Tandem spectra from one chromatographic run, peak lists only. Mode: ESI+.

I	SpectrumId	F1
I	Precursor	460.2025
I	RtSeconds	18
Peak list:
72.0820 / 24%, 118.0861 / 100%, 119.0892 / 8%, 127.0380 / 4%, 164.9353 / 2%,
268.9456 / 33%, 269.9485 / 3%, 270.9447 / 4%
$$$$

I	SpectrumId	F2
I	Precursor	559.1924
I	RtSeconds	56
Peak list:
144.0797 / 2%, 146.0594 / 12%, 159.0908 / 3%, 188.0699 / 100%, 189.0729 / 14%,
205.0963 / 28%, 206.0997 / 4%
$$$$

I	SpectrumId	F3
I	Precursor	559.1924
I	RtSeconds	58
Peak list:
146.0594 / 9%, 159.0929 / 2%, 163.0384 / 3%, 188.0698 / 100%, 189.0734 / 11%,
205.0964 / 26%, 206.1000 / 3%
$$$$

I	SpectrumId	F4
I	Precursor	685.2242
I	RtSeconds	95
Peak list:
139.0382 / 20%, 141.0545 / 4%, 144.0800 / 74%, 145.0823 / 7%, 153.0542 / 4%,
167.0338 / 16%, 181.0497 / 3%, 217.0961 / 73%, 218.0997 / 8%, 223.0590 / 6%,
265.0706 / 2%, 289.0690 / 5%, 307.0807 / 100%, 308.0844 / 19%, 309.0862 / 3%,
622.0278 / 4%
$$$$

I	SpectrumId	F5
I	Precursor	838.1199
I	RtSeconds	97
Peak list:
144.0802 / 14%, 217.0969 / 22%, 218.0992 / 3%, 622.0287 / 100%, 623.0314 / 14%,
624.0347 / 2%
$$$$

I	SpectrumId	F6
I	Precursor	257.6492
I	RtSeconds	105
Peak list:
115.0532 / 4%, 142.0646 / 25%, 145.0748 / 4%, 160.0742 / 2%, 170.0595 / 100%,
188.0700 / 29%
$$$$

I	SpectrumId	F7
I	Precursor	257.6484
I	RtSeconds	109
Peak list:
115.0542 / 5%, 118.0654 / 2%, 142.0642 / 24%, 145.0755 / 5%, 170.0594 / 100%,
188.0703 / 28%
$$$$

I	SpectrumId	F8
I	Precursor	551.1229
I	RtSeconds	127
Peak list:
135.0437 / 5%, 145.0268 / 7%, 163.0384 / 100%, 164.0424 / 10%, 213.0051 / 3%,
231.0150 / 6%, 237.0062 / 5%, 249.0284 / 2%, 255.0170 / 3%, 267.0408 / 2%,
273.0242 / 5%, 317.0548 / 2%, 323.0445 / 3%, 361.0429 / 2%, 374.0765 / 3%,
375.0405 / 2%, 387.0594 / 4%, 393.0483 / 8%, 405.0692 / 5%, 411.0591 / 16%,
412.0657 / 2%, 429.0715 / 13%, 430.0729 / 2%
$$$$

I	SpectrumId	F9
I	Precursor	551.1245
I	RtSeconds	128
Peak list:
117.0337 / 3%, 135.0436 / 7%, 145.0283 / 5%, 163.0382 / 100%, 164.0418 / 9%,
203.0240 / 2%, 213.0051 / 3%, 231.0172 / 6%, 249.0275 / 4%, 255.0176 / 4%,
267.0427 / 2%, 273.0284 / 5%, 374.0761 / 4%, 387.0590 / 3%, 393.0486 / 6%,
405.0706 / 3%, 411.0593 / 17%, 412.0629 / 4%, 429.0710 / 11%, 430.0730 / 2%
$$$$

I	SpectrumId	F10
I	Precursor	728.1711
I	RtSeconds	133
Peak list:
163.0382 / 100%, 164.0416 / 10%, 355.1021 / 13%, 356.1055 / 2%, 377.0846 / 41%,
378.0882 / 5%
$$$$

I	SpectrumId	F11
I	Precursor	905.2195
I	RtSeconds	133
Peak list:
135.0422 / 2%, 163.0380 / 100%, 164.0410 / 9%, 355.1043 / 3%, 374.0760 / 22%,
375.0807 / 3%, 429.0671 / 5%, 551.1237 / 7%, 551.6190 / 4%, 567.0984 / 3%,
585.1122 / 11%, 586.1100 / 4%, 603.1266 / 4%, 729.1437 / 2%, 747.1446 / 40%,
748.1471 / 14%, 749.1442 / 2%
$$$$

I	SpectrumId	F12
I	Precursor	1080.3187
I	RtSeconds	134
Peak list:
163.0383 / 100%, 164.0416 / 8%, 355.1022 / 38%, 356.1060 / 5%, 374.0755 / 3%,
377.0841 / 53%, 378.0884 / 6%, 551.1255 / 2%, 747.1457 / 6%
$$$$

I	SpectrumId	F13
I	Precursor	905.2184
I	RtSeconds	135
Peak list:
145.0267 / 3%, 163.0378 / 100%, 164.0425 / 14%, 165.0415 / 3%, 374.0768 / 30%,
411.0563 / 3%, 429.0713 / 4%, 551.1284 / 12%, 551.6207 / 5%, 555.0826 / 4%,
567.0996 / 4%, 573.0934 / 5%, 585.1147 / 15%, 586.1251 / 4%, 603.1229 / 5%,
747.1420 / 49%, 748.1546 / 17%, 749.1587 / 4%, 750.1394 / 3%
$$$$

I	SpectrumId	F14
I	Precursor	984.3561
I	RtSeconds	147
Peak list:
125.0602 / 9%, 142.0854 / 35%, 143.0887 / 2%, 145.0296 / 3%, 160.0962 / 87%,
161.0989 / 9%, 177.0538 / 100%, 178.0578 / 13%, 195.0645 / 3%, 304.1370 / 4%,
317.0647 / 3%, 321.0994 / 5%, 322.1494 / 37%, 323.1512 / 4%, 339.1075 / 28%,
340.1100 / 6%, 501.1580 / 6%, 822.2994 / 2%, 984.3557 / 28%
$$$$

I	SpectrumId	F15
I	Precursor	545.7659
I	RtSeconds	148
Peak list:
129.1001 / 2%, 163.0365 / 3%, 165.0184 / 16%, 167.0335 / 100%, 168.0336 / 6%,
193.0101 / 3%, 275.0914 / 4%, 288.0627 / 13%, 289.0660 / 2%, 315.0496 / 9%,
316.0538 / 2%, 319.0793 / 6%, 333.0618 / 8%, 347.0753 / 54%, 348.0804 / 5%,
355.0424 / 3%, 365.0869 / 8%, 387.0679 / 26%, 388.0727 / 4%
$$$$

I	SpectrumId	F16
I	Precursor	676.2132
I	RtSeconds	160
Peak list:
111.0427 / 6%, 119.0480 / 8%, 136.0725 / 7%, 147.0430 / 100%, 148.0483 / 14%,
179.0423 / 4%, 249.0392 / 47%, 293.1007 / 26%, 302.1009 / 7%, 303.1045 / 7%,
328.1519 / 4%, 351.0862 / 6%, 369.0966 / 17%, 410.1256 / 26%, 411.1238 / 14%,
428.1331 / 55%, 429.1385 / 18%, 473.1139 / 6%, 572.1782 / 8%, 573.1774 / 5%,
590.1915 / 5%
$$$$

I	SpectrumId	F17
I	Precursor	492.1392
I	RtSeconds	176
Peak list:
83.0497 / 2%, 111.0440 / 3%, 119.0494 / 3%, 147.0434 / 100%, 148.0471 / 8%,
165.0532 / 2%, 213.0897 / 4%, 293.1011 / 31%, 294.1039 / 5%, 409.0785 / 3%
$$$$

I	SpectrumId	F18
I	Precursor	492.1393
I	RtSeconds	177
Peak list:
83.0471 / 2%, 86.0956 / 7%, 111.0438 / 6%, 119.0495 / 3%, 120.0504 / 3%,
120.0819 / 4%, 129.0997 / 3%, 130.0506 / 4%, 147.0431 / 100%, 147.0740 / 3%,
148.0453 / 6%, 149.0433 / 3%, 159.0801 / 2%, 165.0544 / 4%, 166.0859 / 5%,
169.0473 / 2%, 177.0575 / 2%, 187.0707 / 4%, 204.0979 / 3%, 213.0936 / 3%,
222.1097 / 2%, 222.8464 / 2%, 223.1170 / 3%, 293.1013 / 23%, 294.1053 / 3%,
332.0782 / 5%
$$$$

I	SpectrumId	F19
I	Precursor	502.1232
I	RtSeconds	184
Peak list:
83.0500 / 4%, 111.0441 / 4%, 137.0578 / 2%, 145.0282 / 11%, 147.0418 / 5%,
163.0405 / 3%, 167.0318 / 3%, 177.0545 / 100%, 178.0572 / 8%, 243.1014 / 3%,
269.0802 / 2%, 287.0898 / 2%, 303.0485 / 8%, 304.0541 / 2%, 317.0657 / 5%,
323.1116 / 26%, 324.1140 / 4%, 391.0367 / 4%, 409.0450 / 4%
$$$$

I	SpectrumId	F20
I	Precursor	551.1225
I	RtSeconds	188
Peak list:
86.0975 / 2%, 129.1023 / 3%, 136.0753 / 3%, 144.9816 / 2%, 147.0429 / 14%,
189.0063 / 2%, 235.0254 / 2%, 253.0402 / 3%, 263.0206 / 2%, 277.0394 / 3%,
295.0494 / 7%, 302.0406 / 3%, 303.0521 / 4%, 317.0659 / 100%, 318.0685 / 18%,
319.0712 / 3%, 321.0670 / 6%, 323.0425 / 3%, 349.0562 / 7%, 367.0694 / 3%,
493.1075 / 2%
$$$$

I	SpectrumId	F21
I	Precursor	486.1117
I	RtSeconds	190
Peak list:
84.0814 / 4%, 119.0505 / 5%, 129.0998 / 4%, 139.0384 / 5%, 147.0425 / 43%,
148.0455 / 10%, 151.0392 / 6%, 153.0602 / 3%, 162.9938 / 4%, 167.0282 / 4%,
177.0520 / 7%, 185.0131 / 4%, 222.1172 / 3%, 235.0255 / 5%, 239.0193 / 4%,
253.0377 / 6%, 257.0343 / 4%, 271.0519 / 3%, 277.0314 / 4%, 293.1027 / 3%,
295.0514 / 7%, 302.0428 / 9%, 313.0708 / 4%, 317.0654 / 100%, 318.0710 / 15%,
321.0644 / 7%, 332.0847 / 4%, 349.0628 / 9%
$$$$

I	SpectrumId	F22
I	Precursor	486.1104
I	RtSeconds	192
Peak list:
147.0430 / 15%, 162.9900 / 2%, 167.0333 / 3%, 170.9970 / 2%, 185.0117 / 3%,
203.0217 / 5%, 235.0272 / 2%, 253.0367 / 4%, 257.0330 / 5%, 263.0192 / 2%,
271.0470 / 5%, 277.0371 / 3%, 281.0315 / 2%, 295.0464 / 5%, 302.0446 / 5%,
303.0553 / 4%, 305.0345 / 2%, 317.0649 / 100%, 318.0695 / 18%, 321.0656 / 5%,
349.0591 / 2%, 367.0661 / 2%, 409.0493 / 3%
$$$$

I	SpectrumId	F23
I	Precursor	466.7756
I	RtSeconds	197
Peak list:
103.0554 / 5%, 119.0510 / 3%, 120.0815 / 5%, 129.1015 / 3%, 131.0487 / 100%,
132.0521 / 9%, 147.0438 / 11%, 163.0758 / 29%, 164.0791 / 4%, 185.0528 / 5%,
217.1245 / 3%, 303.0507 / 4%, 307.0467 / 5%, 310.1818 / 3%, 317.0662 / 22%,
318.0674 / 6%, 344.0535 / 2%
$$$$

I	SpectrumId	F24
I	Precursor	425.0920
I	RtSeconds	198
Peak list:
91.0548 / 6%, 98.9751 / 4%, 119.0508 / 13%, 120.0803 / 5%, 129.1026 / 3%,
136.0795 / 4%, 142.9993 / 4%, 147.0435 / 100%, 148.0468 / 13%, 158.9954 / 6%,
161.0111 / 4%, 161.0949 / 6%, 165.0893 / 7%, 167.0039 / 4%, 182.9964 / 3%,
185.0096 / 10%, 195.0247 / 5%, 201.0058 / 6%, 203.0109 / 4%, 207.1007 / 6%,
219.0161 / 13%, 232.9767 / 12%, 237.0277 / 8%, 243.0129 / 3%, 250.9867 / 15%,
257.0327 / 4%, 268.9969 / 30%, 287.0075 / 24%, 288.0078 / 5%, 311.0050 / 7%,
329.0099 / 4%, 337.0233 / 4%, 344.0636 / 15%, 347.0075 / 6%, 395.0264 / 9%,
413.0381 / 13%
$$$$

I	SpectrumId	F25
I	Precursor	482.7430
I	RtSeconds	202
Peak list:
86.0950 / 4%, 119.0475 / 10%, 120.0829 / 5%, 129.1003 / 12%, 130.0605 / 4%,
130.0836 / 7%, 136.0748 / 80%, 137.0784 / 5%, 141.1002 / 4%, 147.0430 / 100%,
147.1091 / 13%, 148.0444 / 5%, 151.0396 / 5%, 159.0906 / 22%, 177.0544 / 6%,
181.0494 / 24%, 199.1046 / 16%, 215.1391 / 5%, 223.0594 / 10%, 227.1047 / 4%,
258.1439 / 8%, 265.1155 / 9%, 276.1562 / 8%, 293.1039 / 21%, 317.0637 / 8%,
331.0822 / 18%, 349.0962 / 5%, 373.2072 / 30%, 374.2132 / 4%, 391.0333 / 4%
$$$$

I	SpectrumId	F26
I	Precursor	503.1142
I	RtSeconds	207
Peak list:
119.0501 / 3%, 120.0815 / 3%, 129.1040 / 5%, 147.0437 / 38%, 148.0452 / 4%,
167.0040 / 3%, 167.0332 / 100%, 168.0362 / 11%, 170.9951 / 3%, 185.0118 / 5%,
201.0040 / 5%, 203.0203 / 9%, 204.9791 / 6%, 219.0169 / 10%, 220.0215 / 3%,
221.0117 / 3%, 222.9924 / 6%, 237.0260 / 16%, 239.0210 / 4%, 241.0013 / 12%,
253.0385 / 4%, 257.0329 / 4%, 259.0124 / 6%, 293.0932 / 3%, 295.0437 / 3%,
321.0640 / 5%, 331.0497 / 4%, 349.0560 / 9%, 350.0559 / 3%, 367.0368 / 10%,
367.0656 / 12%, 385.0448 / 13%, 389.0247 / 4%, 403.0513 / 11%, 429.0502 / 4%,
493.1121 / 3%
$$$$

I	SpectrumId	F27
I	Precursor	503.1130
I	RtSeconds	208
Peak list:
110.0705 / 4%, 120.0811 / 3%, 129.0989 / 6%, 143.0029 / 6%, 147.0443 / 35%,
148.0464 / 4%, 157.0494 / 6%, 158.9920 / 4%, 167.0332 / 100%, 168.0373 / 10%,
185.0135 / 6%, 201.0058 / 10%, 203.0197 / 6%, 204.9808 / 7%, 219.0181 / 14%,
221.0167 / 4%, 222.9898 / 8%, 237.0272 / 15%, 239.0191 / 3%, 241.0010 / 9%,
257.0345 / 8%, 259.0118 / 17%, 277.0345 / 4%, 281.0398 / 5%, 293.1017 / 4%,
317.0588 / 3%, 321.0724 / 4%, 349.0597 / 5%, 363.0435 / 5%, 367.0431 / 5%,
367.0848 / 7%, 385.0421 / 9%, 389.0216 / 4%, 403.0454 / 9%, 439.0848 / 3%,
493.1017 / 8%
$$$$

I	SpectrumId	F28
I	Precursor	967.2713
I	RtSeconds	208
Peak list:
111.0426 / 3%, 141.0522 / 3%, 147.0432 / 70%, 148.0459 / 6%, 167.0329 / 40%,
168.0363 / 3%, 169.0476 / 3%, 185.0439 / 38%, 186.0466 / 4%, 213.0902 / 4%,
231.0997 / 4%, 257.0800 / 3%, 275.0921 / 7%, 293.1016 / 100%, 294.1049 / 17%,
295.1085 / 2%, 317.0664 / 5%, 455.1558 / 4%
$$$$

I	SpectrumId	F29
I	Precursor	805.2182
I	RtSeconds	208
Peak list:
111.0448 / 5%, 147.0423 / 100%, 148.0477 / 15%, 165.0494 / 3%, 167.0348 / 18%,
177.0556 / 4%, 185.0428 / 11%, 213.0893 / 4%, 249.0379 / 4%, 275.0902 / 6%,
293.1012 / 65%, 294.1027 / 15%, 317.0685 / 6%
$$$$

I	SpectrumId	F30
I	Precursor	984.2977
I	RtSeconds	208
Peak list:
111.0446 / 5%, 147.0430 / 74%, 148.0473 / 8%, 167.0324 / 10%, 169.0496 / 2%,
185.0439 / 8%, 213.0898 / 4%, 231.0995 / 3%, 249.0392 / 54%, 250.0421 / 7%,
257.0802 / 3%, 275.0900 / 11%, 293.1017 / 100%, 294.1053 / 19%, 295.1078 / 3%,
347.0748 / 3%, 365.0858 / 3%, 411.0914 / 41%, 412.0945 / 9%, 455.1534 / 4%,
527.1417 / 5%, 535.1085 / 6%, 703.1864 / 3%
$$$$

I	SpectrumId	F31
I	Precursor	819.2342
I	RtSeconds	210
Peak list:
147.0433 / 100%, 148.0458 / 13%, 169.0512 / 3%, 173.0590 / 2%, 187.0751 / 3%,
213.0886 / 4%, 223.0610 / 3%, 249.0392 / 83%, 250.0420 / 9%, 275.0893 / 7%,
293.1022 / 61%, 294.1035 / 12%, 295.1071 / 2%, 411.0911 / 30%, 412.0984 / 8%,
527.1426 / 3%
$$$$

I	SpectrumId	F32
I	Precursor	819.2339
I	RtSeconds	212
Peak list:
111.0440 / 3%, 147.0432 / 100%, 148.0464 / 13%, 169.0499 / 3%, 187.0740 / 2%,
213.0908 / 5%, 249.0381 / 96%, 250.0415 / 13%, 251.0457 / 2%, 257.0796 / 2%,
275.0907 / 7%, 293.1017 / 66%, 294.1045 / 12%, 411.0928 / 33%, 412.0967 / 6%
$$$$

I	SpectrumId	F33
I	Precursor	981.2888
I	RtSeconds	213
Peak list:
111.0443 / 4%, 147.0434 / 83%, 148.0460 / 7%, 169.0499 / 2%, 213.0913 / 4%,
231.1015 / 4%, 249.0388 / 84%, 250.0415 / 13%, 257.0807 / 3%, 275.0910 / 11%,
276.0956 / 3%, 293.1016 / 100%, 294.1051 / 18%, 295.1072 / 2%, 365.0868 / 3%,
411.0920 / 66%, 412.0960 / 12%, 413.0971 / 3%, 455.1563 / 4%, 527.1359 / 9%,
703.1903 / 4%, 704.1907 / 2%
$$$$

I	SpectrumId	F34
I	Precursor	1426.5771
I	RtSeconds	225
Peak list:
110.0706 / 12%, 209.1040 / 3%, 293.1033 / 3%, 324.1280 / 9%, 325.1313 / 2%,
349.1603 / 11%, 350.1677 / 3%, 377.1573 / 41%, 378.1621 / 9%, 420.1995 / 6%,
429.3023 / 2%, 435.2285 / 4%, 448.1946 / 29%, 449.1966 / 7%, 491.2348 / 3%,
546.1915 / 3%, 563.2202 / 100%, 564.2209 / 28%, 565.2239 / 6%, 660.2786 / 3%,
773.3650 / 3%, 883.4639 / 5%, 1069.6934 / 5%, 1069.9352 / 6%, 1070.1910 / 6%,
1070.4359 / 4%, 1070.6976 / 3%, 1368.2152 / 3%, 1400.9136 / 2%, 1401.5839 / 3%,
1414.2330 / 3%, 1420.2426 / 5%, 1420.5583 / 6%, 1420.9130 / 3%, 1421.2253 / 3%,
1426.5729 / 73%
$$$$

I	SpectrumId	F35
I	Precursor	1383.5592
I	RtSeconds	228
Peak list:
110.0703 / 6%, 204.0734 / 3%, 221.1046 / 15%, 222.1078 / 3%, 249.0966 / 33%,
250.0981 / 7%, 293.0994 / 4%, 318.1449 / 3%, 320.1346 / 15%, 321.1346 / 3%,
417.2084 / 3%, 435.1625 / 100%, 436.1654 / 21%, 437.1698 / 4%, 492.2430 / 5%,
532.2210 / 4%, 617.3045 / 5%, 645.2962 / 3%, 1037.9194 / 4%, 1038.1586 / 3%,
1038.4243 / 4%, 1238.1754 / 3%, 1238.4832 / 3%, 1238.8298 / 3%, 1316.1909 / 3%,
1325.5354 / 3%, 1358.2186 / 3%, 1358.5333 / 5%, 1358.8756 / 3%, 1359.2167 / 4%,
1377.2285 / 4%, 1377.5427 / 3%, 1377.8951 / 3%, 1378.2140 / 3%, 1378.5511 / 3%,
1383.5574 / 56%
$$$$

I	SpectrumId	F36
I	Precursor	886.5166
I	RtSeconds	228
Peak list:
129.0540 / 3%, 147.0628 / 4%, 221.1044 / 3%, 415.3265 / 3%, 429.3044 / 2%,
723.4293 / 2%, 865.4496 / 2%, 868.4982 / 6%, 869.5212 / 4%, 870.5308 / 3%,
882.4874 / 7%, 883.4927 / 12%, 884.4999 / 100%, 886.5123 / 80%
$$$$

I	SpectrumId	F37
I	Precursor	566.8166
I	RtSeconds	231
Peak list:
72.0852 / 10%, 86.0977 / 26%, 120.0810 / 18%, 129.1034 / 11%, 147.1130 / 19%,
185.1643 / 78%, 186.1674 / 12%, 201.1222 / 7%, 203.0674 / 10%, 213.1576 / 31%,
229.1134 / 14%, 235.1068 / 39%, 236.1103 / 9%, 244.1657 / 100%, 245.1671 / 16%,
263.1022 / 32%, 298.1405 / 14%, 316.1505 / 8%, 328.1847 / 9%, 332.1196 / 14%,
343.2348 / 11%, 350.1348 / 7%, 360.1190 / 6%, 378.1304 / 28%, 430.2401 / 5%,
447.1523 / 19%, 448.1618 / 8%, 465.1626 / 26%, 466.1636 / 10%, 532.2362 / 6%,
550.2493 / 12%, 551.2607 / 5%, 560.2359 / 12%, 561.2442 / 7%, 563.2695 / 10%,
564.2755 / 21%
$$$$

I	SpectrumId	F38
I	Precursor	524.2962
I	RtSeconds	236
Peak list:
85.0288 / 8%, 97.0288 / 4%, 127.0390 / 4%, 129.0533 / 4%, 145.0472 / 4%,
147.0653 / 3%, 398.3426 / 100%, 399.3452 / 26%, 400.3465 / 5%, 453.7427 / 3%
$$$$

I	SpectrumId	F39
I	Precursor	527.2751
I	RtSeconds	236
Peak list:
71.0500 / 3%, 85.0293 / 6%, 97.0275 / 3%, 127.0391 / 3%, 129.0549 / 8%,
129.1005 / 2%, 145.0492 / 5%, 147.0672 / 2%, 398.3413 / 100%, 399.3437 / 38%,
400.3451 / 6%, 453.7452 / 7%, 454.2473 / 4%, 527.2751 / 71%
$$$$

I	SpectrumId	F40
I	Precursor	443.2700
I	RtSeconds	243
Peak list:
85.0293 / 4%, 129.0540 / 4%, 398.3414 / 100%, 399.3454 / 32%, 400.3487 / 4%
$$$$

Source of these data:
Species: Solanum tuberosum
Mass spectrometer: maXis
Preparation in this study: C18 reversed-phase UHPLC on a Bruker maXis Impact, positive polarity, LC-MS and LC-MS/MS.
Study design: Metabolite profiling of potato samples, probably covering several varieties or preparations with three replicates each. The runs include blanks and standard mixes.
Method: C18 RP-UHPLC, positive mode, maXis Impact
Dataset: Food potato 2018
